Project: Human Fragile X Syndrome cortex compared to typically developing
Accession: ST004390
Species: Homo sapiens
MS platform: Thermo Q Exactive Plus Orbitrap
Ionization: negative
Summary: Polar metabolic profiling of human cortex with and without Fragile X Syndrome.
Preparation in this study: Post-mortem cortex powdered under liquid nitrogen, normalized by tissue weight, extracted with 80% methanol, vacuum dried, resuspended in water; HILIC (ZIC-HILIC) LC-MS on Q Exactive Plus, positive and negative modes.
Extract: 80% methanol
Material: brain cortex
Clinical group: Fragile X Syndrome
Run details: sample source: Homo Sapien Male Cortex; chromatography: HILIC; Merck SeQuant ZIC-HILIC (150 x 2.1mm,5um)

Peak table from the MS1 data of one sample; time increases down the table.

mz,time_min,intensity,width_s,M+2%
110.974,4.47,3.0e5,7,-
322.077,4.47,2.1e5,40,-
90.008,4.47,2.0e5,7,-
281.099,4.47,9.4e4,26,-
186.114,4.47,3.4e4,45,-
121.028,4.49,2.7e5,26,-
137.035,4.49,1.6e5,45,-
220.107,4.49,9.1e4,35,-
400.055,4.49,8.2e4,39,-
218.094,4.49,3.6e4,6,-
456.236,4.49,3.4e4,36,-
93.044,4.49,3.3e4,7,-
262.067,4.49,3.2e4,36,-
378.167,4.49,3.6e4,60,-
240.085,4.51,1.1e5,35,-
445.200,4.51,7.0e4,30,-
307.061,4.51,5.5e4,43,-
153.991,4.51,3.2e4,17,-
146.081,4.54,1.7e5,40,-
195.033,4.54,7.5e4,22,-
93.016,4.54,3.9e4,13,-
213.124,4.54,3.4e4,30,-
100.984,4.54,3.1e4,87,-
148.043,4.54,3.0e4,7,-
102.055,4.56,3.1e5,6,-
90.008,4.56,2.4e5,9,-
148.051,4.56,2.4e5,27,-
133.051,4.56,2.0e5,16,-
225.089,4.56,9.7e4,3,-
187.062,4.56,9.1e4,33,-
200.094,4.56,7.7e4,10,-
158.071,4.56,6.6e4,17,-
416.168,4.56,5.3e4,56,-
123.019,4.56,5.2e4,27,-
204.088,4.56,3.7e4,7,-
239.105,4.56,3.7e4,29,-
244.100,4.56,3.6e4,35,-
176.082,4.56,3.2e4,10,-
199.097,4.56,2.9e4,20,-
437.214,4.59,2.8e5,29,-
